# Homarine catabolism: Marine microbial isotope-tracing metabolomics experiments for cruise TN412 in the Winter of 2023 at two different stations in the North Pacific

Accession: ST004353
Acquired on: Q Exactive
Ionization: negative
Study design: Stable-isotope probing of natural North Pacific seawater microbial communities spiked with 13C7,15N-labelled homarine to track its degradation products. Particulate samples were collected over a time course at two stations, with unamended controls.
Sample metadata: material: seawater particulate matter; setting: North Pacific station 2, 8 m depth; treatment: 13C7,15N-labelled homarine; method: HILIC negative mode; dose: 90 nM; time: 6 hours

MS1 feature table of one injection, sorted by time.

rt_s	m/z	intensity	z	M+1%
1331	174.974	4.5e4	-	-
1331	83.993	4.1e4	-	-
1332	94.963	6.0e4	-	-
1332	121.003	5.0e4	-	-
1334	137.940	2.0e5	-	-
1334	165.077	1.6e5	-	-
1334	164.082	1.1e5	-	-
1334	143.035	9.6e4	-	-
1334	203.057	9.2e4	-	-
1334	218.104	7.2e4	-	-
1334	112.003	6.6e4	-	-
1334	152.082	6.5e4	-	-
1334	230.068	5.6e4	-	-
1334	125.054	5.5e4	-	-
1334	176.065	5.2e4	-	-
1334	211.073	5.0e4	-	-
1334	121.053	4.9e4	-	-
1335	84.027	1.5e5	-	-
1335	184.937	1.2e5	-	-
1335	168.041	1.0e5	-	-
1335	123.067	6.8e4	-	-
1335	172.070	5.9e4	-	-
1335	190.081	5.9e4	-	-
1335	188.954	5.0e4	-	-
1336	186.933	6.1e4	-	-
1336	160.070	4.3e4	-	-
1336	88.003	6.3e4	-	-
1337	61.017	2.7e5	-	-
1337	61.002	2.2e5	-	-
1338	111.936	6.2e4	-	-
1339	61.017	4.4e5	-	-
1340	89.023	5.4e4	-	-
1341	109.941	9.7e4	-	-
1341	189.041	5.1e4	-	-
1342	93.008	4.0e5	-	-
1342	121.028	9.9e4	-	-
1344	61.115	1.6e5	-	-
1344	215.093	5.8e4	-	-
1348	211.073	5.2e4	-	-
1348	246.100	4.9e4	-	-
1349	176.082	8.1e4	-	-
1349	108.032	5.4e4	-	-
1349	134.054	5.2e4	-	-
1349	164.057	4.9e4	-	-
1349	217.084	4.1e4	-	-
1349	64.005	4.1e4	-	-
1350	228.089	1.2e5	-	-
1350	259.095	5.6e4	-	-
1350	112.003	4.2e4	-	-
1350	180.041	4.1e4	-	-
1350	215.009	4.1e4	-	-
1351	143.046	4.3e4	-	-
1352	78.918	4.8e4	-	-
1352	253.085	4.7e4	-	-
1352	121.003	4.3e4	-	-
1353	89.013	2.6e5	-	-
1353	167.045	4.8e4	-	-
1354	174.067	1.6e5	-	-
1354	176.057	8.5e4	-	-
1354	229.084	7.7e4	-	-
1354	66.017	6.3e4	-	-
1354	83.032	6.3e4	-	-
1354	174.940	5.3e4	-	-
1354	267.100	5.0e4	-	-
1354	112.014	4.6e4	-	-
1354	149.082	4.6e4	-	-
1354	124.059	4.2e4	-	-
1354	188.954	4.2e4	-	-
1354	93.019	4.1e4	-	-
1354	181.051	4.1e4	-	-
1355	149.035	1.1e5	-	-
1355	204.089	1.0e5	-	-
1355	148.062	7.0e4	-	-
1355	119.048	5.5e4	-	-
1355	188.094	5.0e4	-	-
1355	119.043	4.5e4	-	-
1355	123.067	4.4e4	-	-
1355	163.070	4.1e4	-	-
1356	144.019	4.8e4	-	-
1357	61.036	8.1e4	-	-
1357	219.088	6.3e4	-	-
1357	124.014	6.0e4	-	-
1357	242.105	5.7e4	-	-
1357	132.039	5.0e4	-	-
1357	145.040	4.9e4	-	-
1357	64.005	4.8e4	-	-
1357	283.637	4.2e4	-	-
1358	61.004	5.2e4	-	-
1358	102.055	4.9e4	-	-
1358	174.974	4.4e4	-	-
1360	61.027	6.7e4	-	-
1361	188.954	4.3e4	-	-
1364	213.074	1.6e5	-	-
1366	108.027	4.5e4	-	-
1367	61.027	7.3e4	-	-
1369	88.003	5.1e4	-	-
1371	170.056	4.7e4	-	-
1373	61.017	2.1e5	-	-
1373	61.001	2.1e5	-	-
1374	76.990	4.7e5	-	-
1375	61.017	2.8e5	-	-
1375	190.918	5.3e4	-	-
1375	126.066	4.8e4	-	-
1377	251.921	5.0e4	-	-
1377	165.066	4.3e4	-	-
1378	61.027	7.3e4	-	-
1379	130.040	4.3e5	-	-
1379	192.041	5.3e4	-	-
1379	112.014	4.6e4	-	-
1379	68.024	4.3e4	-	-
1379	244.084	4.2e4	-	-
1379	170.046	4.1e4	-	-
1380	61.004	4.7e4	-	-
1380	164.057	4.3e4	-	-
1381	149.962	6.4e4	-	-
1383	76.990	4.5e5	-	-
1383	98.966	6.8e4	-	-
1383	143.045	5.3e4	-	-
1384	135.982	4.8e4	-	-
1385	206.952	1.8e5	-	-
1386	226.073	4.3e4	-	-
1388	133.984	2.5e5	-	-
1388	61.001	2.4e5	-	-
1388	190.974	2.4e5	-	-
1388	192.972	1.1e5	-	-
1388	61.004	5.8e4	-	-
1389	61.027	6.5e4	-	-
1389	166.952	5.4e4	-	-
1390	146.046	4.6e4	-	-
1391	97.003	1.2e5	-	-
1391	263.912	4.8e4	-	-
1391	66.017	4.2e4	-	-
1391	64.018	4.1e4	-	-
1392	191.975	1.0e5	-	-
1392	121.003	4.6e4	-	-
1393	214.081	9.1e4	-	-
1393	150.959	6.9e4	-	-
1394	134.981	2.4e5	-	-
1396	207.953	5.1e4	-	-
1400	126.066	5.4e4	-	-
1400	158.072	4.8e4	-	-
1401	208.949	5.9e4	-	-
1401	117.928	4.4e4	-	-
1402	96.969	1.6e5	-	-
1402	127.014	7.6e4	-	-
1402	148.062	4.9e4	-	-
1402	154.025	4.6e4	-	-
1405	145.040	5.2e4	-	-
1405	110.037	4.5e4	-	-
1406	61.017	4.5e5	-	-
1406	165.066	5.4e4	-	-
1406	93.019	4.8e4	-	-
1406	241.084	4.8e4	-	-
1407	137.940	4.1e4	-	-
1408	223.083	4.5e4	-	-
1409	121.059	4.8e4	-	-
1410	127.050	1.8e5	-	-
1410	101.034	1.1e5	-	-
1410	61.003	7.6e4	-	-
1410	146.046	5.8e4	-	-
1410	61.005	5.0e4	-	-
1411	153.041	5.0e4	-	-
1411	96.027	4.6e4	-	-
1411	100.998	4.1e4	-	-
1412	205.159	5.1e4	-	-
1413	117.020	1.8e5	-	-
1413	61.027	6.0e4	-	-
1413	164.057	5.6e4	-	-
1413	151.014	4.8e4	-	-
1413	64.018	4.7e4	-	-
1413	229.084	4.4e4	-	-
1413	103.029	6.6e4	-	-
1413	136.039	4.1e4	-	-
1415	84.021	4.3e4	-	-
1416	195.052	6.0e4	-	-
1416	174.041	5.8e4	-	-
1416	149.082	4.9e4	-	-
1416	164.065	4.8e4	-	-
1416	122.043	4.5e4	-	-
1417	94.029	2.9e5	-	-
1417	124.039	7.7e4	-	-
1417	185.083	4.7e4	-	-
1417	215.009	4.5e4	-	-
1417	230.105	4.4e4	-	-
1418	244.084	7.4e4	-	-
1420	213.074	1.2e5	-	-
1421	61.027	8.0e4	-	-
1423	178.073	5.9e4	-	-
1423	215.057	4.6e4	-	-
1423	206.057	4.3e4	-	-
1424	118.004	6.8e4	-	-
1424	158.071	4.4e4	-	-
1425	96.969	1.5e5	-	-
1425	123.030	1.2e5	-	-
1425	66.017	7.2e4	-	-
1425	64.005	5.1e4	-	-
1425	236.079	4.4e4	-	-
1425	176.082	5.6e4	-	-
1425	208.072	5.4e4	-	-
1425	205.159	5.2e4	-	-
1427	63.961	5.0e4	-	-
1429	111.038	4.5e4	-	-
1429	198.956	4.3e4	-	-
1429	151.014	4.1e4	-	-
1430	77.013	6.1e4	-	-
1431	61.017	2.7e5	-	-
1431	125.054	5.3e4	-	-
1431	119.043	4.1e4	-	-
1432	80.964	4.2e5	-	-
1432	100.003	2.2e5	-	-
1432	112.022	6.4e4	-	-
1432	107.011	6.1e4	-	-
1432	108.008	5.5e4	-	-
1432	146.054	5.1e4	-	-
1433	90.018	5.3e4	-	-
1433	176.065	4.1e4	-	-
1434	214.081	1.2e5	-	-
1434	89.980	5.3e4	-	-
1435	107.060	5.0e4	-	-
1435	171.138	4.4e4	-	-
1436	93.019	6.0e4	-	-
1436	129.030	1.8e5	-	-
1436	123.038	1.1e5	-	-
1436	63.999	7.2e4	-	-
1436	80.013	6.5e4	-	-
1436	117.029	5.1e4	-	-
1436	272.924	4.5e4	-	-
1437	152.035	5.3e4	-	-
1437	188.954	5.2e4	-	-
1437	114.038	5.1e4	-	-
1437	80.024	4.5e4	-	-
1438	117.020	1.7e5	-	-
1438	85.028	1.1e5	-	-
1438	83.993	5.0e4	-	-
1438	181.061	4.9e4	-	-
1438	64.005	4.9e4	-	-
1438	120.032	4.2e4	-	-
1439	94.004	3.1e5	-	-
1439	138.019	1.1e5	-	-
1439	172.051	1.0e5	-	-
1439	142.061	7.8e4	-	-
1439	68.024	6.0e4	-	-
1439	155.035	4.8e4	-	-
1440	70.029	6.9e4	-	-
1440	235.083	4.9e4	-	-
1440	211.912	4.5e4	-	-
1440	125.054	4.4e4	-	-
1441	61.017	3.2e5	-	-
1441	222.930	5.8e4	-	-
1441	61.004	5.5e4	-	-
1441	256.946	4.4e4	-	-
1442	61.998	1.0e5	-	-
1442	106.016	6.8e4	-	-
1442	93.019	5.6e4	-	-
1442	244.084	5.2e4	-	-
1442	97.011	4.3e4	-	-
1443	213.074	1.3e5	-	-
1443	162.049	4.2e4	-	-
1444	123.019	4.6e5	-	-
1444	139.050	4.5e5	-	-
1444	148.961	4.3e5	-	-
1444	96.027	9.8e4	-	-
1444	94.963	9.5e4	-	-
1444	108.044	8.8e4	-	-
1444	188.046	7.1e4	-	-
1444	219.052	7.0e4	-	-
1444	230.068	5.9e4	-	-
1444	215.010	5.8e4	-	-
1444	234.100	5.8e4	-	-
1444	192.052	5.5e4	-	-
1444	84.021	5.4e4	-	-
1444	136.039	4.2e4	-	-
1445	87.019	1.7e5	-	-
1445	159.040	6.9e4	-	-
1445	87.027	5.5e4	-	-
1445	161.035	4.4e4	-	-
1445	107.037	4.3e4	-	-
1446	64.018	6.4e4	-	-
1446	147.019	5.5e4	-	-
1446	164.065	5.1e4	-	-
1447	117.020	1.3e5	-	-
1447	61.036	7.5e4	-	-
1447	80.000	5.8e4	-	-
1447	100.998	4.5e4	-	-
1448	61.987	4.6e5	-	-
1448	100.984	1.3e5	-	-
1448	72.992	4.7e5	-	-
1448	185.046	8.0e4	-	-
1448	174.030	6.9e4	-	-
1448	198.052	5.2e4	-	-
1448	112.027	5.1e4	-	-
1448	210.052	4.1e4	-	-
1449	118.040	4.6e5	-	-
1449	112.039	2.5e5	-	-
1449	151.014	6.7e4	-	-
1449	80.013	6.2e4	-	-
1449	223.083	6.1e4	-	-
1449	80.024	6.0e4	-	-
1449	103.029	5.8e4	-	-
1449	146.054	5.1e4	-	-
1449	233.068	4.8e4	-	-
1452	96.044	8.4e4	-	-
1452	256.947	5.0e4	-	-
1452	61.005	4.6e4	-	-
1453	183.052	4.2e4	-	-
1453	108.008	4.2e4	-	-
1454	73.040	5.0e4	-	-
1454	112.984	4.2e4	-	-
1455	174.940	5.7e4	-	-
1457	80.013	7.0e4	-	-
1457	114.038	5.3e4	-	-
1458	80.964	4.2e5	-	-
1459	61.017	3.4e5	-	-
1459	61.017	2.4e5	-	-
1459	192.077	8.6e4	-	-
1459	211.912	5.8e4	-	-
1459	169.051	4.1e4	-	-
1459	115.039	1.2e5	-	-
1459	214.080	1.1e5	-	-
1460	126.038	8.0e4	-	-
1461	78.918	7.9e4	-	-
1461	61.027	7.9e4	-	-
1461	131.045	5.9e4	-	-
1461	183.041	5.5e4	-	-
1461	134.043	4.9e4	-	-
1461	190.918	4.7e4	-	-
1461	107.011	4.2e4	-	-
1462	114.019	4.7e5	-	-
1462	63.999	6.9e4	-	-
1462	99.008	6.7e4	-	-
1462	235.083	6.4e4	-	-
1462	117.029	5.8e4	-	-
1462	161.082	5.8e4	-	-
1462	158.046	5.0e4	-	-
1462	204.052	4.7e4	-	-
1463	94.029	4.6e5	-	-
1463	106.016	7.3e4	-	-
1463	153.041	7.1e4	-	-
1463	146.054	5.7e4	-	-
1464	165.041	1.5e5	-	-
1464	176.065	5.2e4	-	-
1464	157.011	4.9e4	-	-
1464	100.998	4.9e4	-	-
1464	215.057	4.5e4	-	-
1464	140.054	4.4e4	-	-
1465	120.027	4.3e4	-	-
1466	161.035	5.8e4	-	-
1466	178.025	5.8e4	-	-
1466	179.046	5.4e4	-	-
1466	178.073	5.1e4	-	-
1467	117.019	1.2e5	-	-
1467	220.084	8.8e4	-	-
1467	205.159	7.1e4	-	-
1467	124.022	4.7e4	-	-
1468	126.030	3.4e5	-	-
1468	79.029	2.3e5	-	-
1468	103.003	8.3e4	-	-
1468	163.025	6.8e4	-	-
1468	157.061	6.2e4	-	-
1468	104.034	4.9e4	-	-
1469	151.014	6.3e4	-	-
1469	82.016	5.2e4	-	-
1470	256.947	5.1e4	-	-
1470	233.068	4.6e4	-	-
1471	89.023	1.1e5	-	-
1471	164.057	6.2e4	-	-
1471	75.019	6.2e4	-	-
1471	148.014	5.8e4	-	-
1472	97.003	2.5e5	-	-
1472	115.014	2.1e5	-	-
1472	198.956	6.4e4	-	-
1472	210.052	4.2e4	-	-
1472	214.082	1.3e5	-	-
1472	156.056	5.1e4	-	-
1473	272.924	5.7e4	-	-
1473	214.933	5.3e4	-	-
1474	159.040	6.1e4	-	-
1474	111.038	5.0e4	-	-
1474	169.025	4.7e4	-	-
1475	84.020	2.9e5	-	-
1475	198.052	6.2e4	-	-
1475	205.159	5.1e4	-	-
1475	68.024	4.8e4	-	-
1475	66.034	4.5e4	-	-
1475	162.041	4.3e4	-	-
1475	183.041	4.1e4	-	-
1476	174.974	4.1e4	-	-
1477	129.055	4.7e4	-	-
1477	193.036	4.3e4	-	-
1478	280.906	5.5e4	-	-
1478	128.009	4.8e4	-	-
1478	124.022	4.7e4	-	-
1478	103.014	4.2e4	-	-
1479	120.027	5.3e4	-	-
1479	256.911	5.0e4	-	-
1479	246.100	4.2e4	-	-
1480	122.024	1.4e5	-	-
1480	238.949	9.8e4	-	-
1480	207.088	7.7e4	-	-
1480	128.046	7.5e4	-	-
